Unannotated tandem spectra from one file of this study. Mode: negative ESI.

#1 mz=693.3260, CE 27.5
59.012;19, 61.987;8, 71.013;9, 78.958;7, 89.023;5, 101.023;6, 108.115;4, 113.023;7, 125.023;5, 152.995;5, 171.101;18, 209.118;45, 211.133;100, 212.137;7, 227.129;12, 235.081;4, 253.091;6, 295.229;16, 431.207;3, 447.220;10, 651.392;6

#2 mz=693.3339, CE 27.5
55.018;2, 57.033;3, 58.005;4, 59.013;94, 71.013;59, 72.992;4, 85.028;9, 87.007;5, 89.023;97, 95.013;4, 101.023;32, 113.023;28, 119.034;42, 127.075;46, 131.035;5, 143.034;14, 149.044;4, 150.971;2, 161.045;16, 179.055;59, 244.215;2, 307.140;100, 308.142;7, 341.067;2

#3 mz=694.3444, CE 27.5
61.987;100, 71.083;3, 81.033;3, 123.080;2, 125.024;3, 125.060;4, 165.091;26, 193.087;2, 209.081;80, 210.085;4, 233.081;21, 251.092;5, 263.092;2, 631.348;28, 632.352;5

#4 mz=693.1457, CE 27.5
59.013;25, 72.992;4, 85.028;2, 97.029;2, 109.029;7, 119.049;4, 123.044;4, 125.023;58, 137.023;7, 145.029;2, 147.044;59, 148.048;2, 149.024;3, 151.039;5, 165.055;51, 169.013;100, 170.017;3, 187.039;2, 193.013;5, 203.071;5, 205.050;3, 207.066;26, 223.061;2, 245.082;8, 271.061;4, 289.072;35, 290.077;2, 441.083;34, 442.086;3

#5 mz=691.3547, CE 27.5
59.013;17, 71.012;15, 73.028;2, 78.958;4, 85.028;3, 87.007;3, 89.023;13, 101.023;10, 113.023;4, 119.034;5, 125.023;3, 152.995;3, 161.045;3, 179.055;3, 195.138;9, 223.133;6, 235.082;3, 275.202;4, 293.212;100, 294.215;8, 397.135;20, 415.145;25, 416.150;2, 691.353;2

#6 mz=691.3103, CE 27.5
59.013;9, 61.987;4, 71.013;7, 78.958;51, 89.023;5, 96.968;6, 97.903;3, 125.023;4, 152.995;20, 171.102;7, 201.112;5, 207.103;5, 209.118;100, 210.121;8, 227.129;13, 235.083;12, 249.111;5, 253.093;7, 293.212;7, 299.061;4, 378.347;3, 399.880;3, 445.208;7, 456.277;7, 483.090;3, 496.797;3, 673.335;5, 674.350;4

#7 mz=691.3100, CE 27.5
50.895;2, 59.012;6, 61.987;4, 71.013;5, 72.035;3, 78.958;15, 96.862;3, 147.168;2, 152.995;5, 171.102;3, 202.999;3, 207.102;2, 209.118;100, 210.121;7, 225.113;4, 227.128;9, 253.093;5, 445.207;5, 691.315;9

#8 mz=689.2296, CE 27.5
59.012;5, 69.033;2, 124.015;3, 125.023;63, 126.027;2, 168.005;6, 169.013;100, 170.017;3, 183.102;3, 243.123;4, 331.067;4, 445.099;5, 463.109;4, 519.207;4, 629.207;2, 689.229;39

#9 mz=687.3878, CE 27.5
78.958;45, 100.850;13, 152.995;40, 166.892;13, 195.075;13, 195.138;12, 205.122;14, 219.757;13, 223.134;80, 253.217;32, 255.233;17, 359.127;23, 451.174;100, 630.596;13, 687.384;27

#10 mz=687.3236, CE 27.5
57.033;3, 59.013;10, 71.013;15, 72.992;4, 75.007;11, 85.028;13, 87.008;5, 89.023;2, 95.013;3, 99.008;9, 113.023;13, 165.128;15, 171.102;2, 175.024;3, 183.138;100, 184.141;5, 209.118;8, 227.128;7, 415.196;2, 477.200;3, 511.291;8, 625.325;8, 669.315;5, 687.323;98

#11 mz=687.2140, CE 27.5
59.013;5, 124.015;2, 125.023;53, 168.005;6, 169.013;100, 170.017;4, 331.066;4, 445.099;8, 463.109;7, 517.191;4, 687.214;37

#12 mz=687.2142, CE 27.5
59.013;7, 123.008;2, 124.016;3, 125.023;60, 126.027;2, 168.006;6, 169.013;100, 170.017;3, 197.118;2, 331.067;5, 445.100;6, 463.109;6, 517.194;3, 687.214;32

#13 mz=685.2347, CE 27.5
57.033;5, 59.013;64, 71.012;4, 85.028;3, 99.044;3, 108.021;28, 113.023;5, 119.086;3, 122.036;2, 123.044;16, 137.096;9, 152.011;66, 153.017;3, 161.044;3, 161.096;4, 167.034;100, 168.037;4, 179.107;7, 181.086;12, 197.118;30, 223.097;5, 241.108;23, 443.121;20, 444.122;2, 461.130;20, 517.190;8, 641.241;4, 685.234;99

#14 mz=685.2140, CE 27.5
57.033;16, 59.013;39, 71.013;10, 85.028;11, 99.044;13, 113.023;6, 115.039;5, 117.055;6, 125.023;76, 137.024;12, 161.024;5, 161.081;49, 196.052;7, 224.047;8, 253.087;11, 263.071;9, 265.086;9, 281.081;6, 291.067;21, 292.074;19, 293.082;24, 316.074;5, 333.113;42, 337.072;5, 350.080;12, 357.114;43, 375.124;37, 377.105;5, 391.119;17, 397.092;5, 401.104;15, 419.114;100, 420.117;14, 437.124;12, 463.103;24, 523.124;17

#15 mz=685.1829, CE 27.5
57.033;8, 59.012;20, 69.033;13, 71.012;28, 73.028;16, 83.012;15, 85.028;94, 87.007;100, 95.013;21, 97.028;29, 103.039;12, 109.028;7, 111.008;34, 113.023;56, 115.002;18, 127.039;12, 139.003;43, 157.014;27, 173.045;8, 175.024;66, 177.890;5, 199.023;7, 217.035;45, 223.155;5, 259.046;5, 285.061;8, 303.072;31, 321.082;14, 345.082;22, 363.094;10, 452.037;5, 521.116;35, 581.133;19, 667.175;17, 685.185;25

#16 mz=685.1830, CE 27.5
55.018;7, 57.033;9, 59.013;26, 67.018;4, 69.033;11, 71.013;24, 72.992;4, 73.028;16, 83.012;12, 85.028;81, 87.008;100, 95.013;28, 97.028;26, 103.039;8, 111.008;19, 113.023;46, 115.003;16, 127.039;9, 129.018;7, 139.003;25, 155.034;6, 157.014;24, 173.045;6, 175.024;44, 199.024;5, 217.035;36, 285.061;4, 303.073;14, 321.082;7, 345.081;16, 363.094;4, 521.116;25, 522.118;4, 581.136;9, 667.173;18, 685.183;22

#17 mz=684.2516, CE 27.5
57.033;5, 59.013;53, 70.912;7, 71.013;47, 72.992;11, 73.028;6, 75.007;28, 85.028;35, 87.007;14, 89.023;13, 95.013;7, 99.008;13, 101.023;9, 109.029;5, 112.039;17, 113.023;39, 119.049;16, 120.053;5, 124.039;13, 125.023;18, 137.024;5, 151.003;6, 161.023;4, 163.040;12, 166.050;30, 169.013;11, 175.024;7, 184.061;24, 249.061;18, 267.072;28, 301.035;8, 385.055;5, 434.130;52, 509.108;14, 517.195;11, 684.252;100

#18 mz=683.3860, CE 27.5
55.018;2, 57.033;5, 59.013;12, 68.997;1, 71.013;23, 72.992;6, 73.028;4, 75.007;22, 83.013;2, 85.028;28, 85.999;1, 87.008;8, 88.987;2, 89.023;3, 95.013;4, 97.028;1, 99.008;8, 101.023;6, 103.002;1, 111.007;2, 112.015;1, 113.023;23, 115.002;2, 117.018;2, 125.023;2, 129.018;1, 137.023;1, 149.008;1, 159.029;1, 161.045;1, 175.024;2, 209.118;2, 345.302;1, 639.336;1, 659.488;1, 683.386;100

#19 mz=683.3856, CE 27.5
55.017;3, 57.033;3, 58.005;3, 59.012;52, 71.013;45, 72.992;4, 73.028;6, 75.008;3, 83.012;3, 85.028;13, 87.007;3, 89.023;26, 95.012;5, 96.959;15, 99.008;3, 101.023;25, 111.008;1, 113.023;14, 119.034;11, 124.015;2, 125.023;4, 131.034;1, 143.034;2, 149.994;1, 161.044;2, 163.040;1, 168.006;4, 169.013;1, 177.019;1, 179.056;3, 187.133;2, 359.280;3, 387.140;2, 503.324;5, 521.332;20, 683.386;100

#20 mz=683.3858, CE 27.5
55.018;1, 57.033;5, 59.013;11, 69.033;1, 71.013;21, 72.992;5, 73.028;3, 75.007;21, 83.013;3, 84.021;1, 85.028;24, 86.913;1, 87.008;7, 89.023;2, 95.013;4, 97.028;1, 99.008;7, 101.023;6, 111.007;1, 113.023;21, 115.003;1, 117.018;1, 125.024;3, 129.018;1, 137.023;1, 157.014;1, 161.023;1, 169.014;1, 175.024;2, 209.117;1, 209.190;1, 345.303;1, 403.846;1, 507.354;1, 665.376;1, 683.386;100

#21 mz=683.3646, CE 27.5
59.013;22, 71.013;9, 85.028;3, 87.008;2, 89.023;4, 101.023;6, 113.023;3, 161.045;2, 171.102;100, 172.105;4, 195.138;3, 223.133;2, 235.082;6, 253.093;13, 275.202;6, 293.212;43, 294.216;3, 325.255;2, 341.250;2, 343.265;2, 359.258;4, 369.245;3, 387.254;17, 405.264;12, 623.344;37, 624.348;7

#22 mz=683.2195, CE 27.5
59.013;100, 121.028;9, 125.023;2, 151.076;10, 162.068;14, 177.091;26, 195.066;54, 196.069;3, 221.081;12, 239.093;2, 281.103;5, 357.119;5

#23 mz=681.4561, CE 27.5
84.020;2, 99.080;4, 125.096;3, 127.112;3, 139.112;7, 163.112;3, 165.128;19, 171.102;14, 183.139;3, 193.084;20, 205.121;3, 211.133;22, 219.100;2, 221.116;9, 229.144;13, 231.100;9, 233.116;98, 234.119;4, 249.111;16, 251.129;24, 329.233;92, 330.237;7, 351.215;100, 352.219;9, 395.206;2, 681.453;10

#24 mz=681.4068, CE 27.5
59.013;38, 69.033;2, 71.013;36, 72.992;3, 73.028;7, 83.013;4, 85.028;8, 87.008;10, 89.023;31, 95.013;2, 97.028;6, 99.008;2, 101.023;31, 113.023;15, 119.034;10, 125.023;15, 143.034;7, 161.045;7, 179.055;7, 221.066;3, 235.082;15, 253.092;4, 283.264;100, 284.268;7, 287.078;3, 305.088;5, 397.135;86, 398.138;5, 415.146;33

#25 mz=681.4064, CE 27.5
58.005;2, 59.013;46, 69.033;2, 71.013;40, 72.992;3, 73.028;6, 83.013;5, 85.028;8, 87.008;9, 89.023;33, 95.013;3, 97.028;7, 99.008;2, 101.023;29, 113.023;16, 119.034;10, 125.023;12, 131.034;2, 143.034;6, 161.045;8, 179.055;7, 185.118;4, 221.066;2, 235.082;14, 253.093;4, 277.218;2, 283.264;100, 284.268;9, 287.077;4, 305.088;4, 323.098;2, 397.135;82, 398.139;6, 415.146;33, 416.150;2

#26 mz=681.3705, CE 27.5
55.018;2, 57.012;1, 57.033;4, 59.013;14, 71.013;24, 72.992;5, 73.028;4, 73.947;1, 75.008;21, 83.013;4, 85.028;28, 87.008;7, 89.023;4, 95.013;4, 96.959;1, 97.028;1, 97.984;1, 99.008;7, 101.023;7, 111.008;1, 113.023;24, 115.002;2, 117.018;1, 119.034;1, 125.024;4, 129.018;2, 157.013;2, 169.014;1, 175.024;1, 177.018;1, 191.019;1, 209.029;1, 477.157;1, 505.337;1, 521.834;1, 681.371;100

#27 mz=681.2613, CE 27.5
57.033;4, 59.013;46, 71.013;37, 72.992;7, 73.028;3, 75.007;17, 83.013;3, 85.028;29, 87.008;12, 89.023;14, 95.013;7, 99.008;11, 99.044;12, 101.023;7, 103.002;3, 107.085;3, 113.023;39, 115.003;4, 119.034;3, 119.049;3, 121.029;3, 121.065;4, 125.024;8, 175.024;3, 189.128;9, 207.139;7, 249.062;16, 251.130;5, 255.065;3, 267.072;51, 271.062;3, 301.108;5, 457.207;3, 501.198;48, 502.201;5, 681.263;100

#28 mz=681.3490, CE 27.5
59.013;2, 81.033;5, 123.080;2, 125.023;5, 125.060;4, 165.091;28, 209.081;100, 210.085;6, 233.082;15, 251.092;4, 681.351;4

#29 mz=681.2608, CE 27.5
57.033;4, 59.013;37, 71.013;27, 72.992;9, 75.008;11, 85.028;17, 87.007;7, 89.023;12, 95.013;4, 99.008;8, 99.044;7, 101.023;7, 103.003;4, 113.023;20, 125.024;4, 129.018;4, 149.009;4, 151.003;4, 175.039;4, 201.019;3, 207.139;10, 249.061;10, 251.128;9, 255.029;4, 267.072;6, 271.025;8, 300.028;16, 301.036;11, 433.149;5, 448.187;4, 492.177;13, 501.198;54, 502.200;7, 524.206;19, 637.143;12, 681.261;100

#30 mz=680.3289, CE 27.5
61.987;100, 81.034;4, 109.065;2, 111.044;3, 125.023;4, 151.076;30, 195.066;85, 196.069;3, 209.081;2, 219.066;18, 237.077;8, 249.077;2, 617.333;24, 618.337;3

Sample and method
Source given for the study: Indigofera bungeana
Mass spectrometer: Q Exactive
Title: Reference metabolome of Indigofera bungeana, several tissues, redundant spectra removed
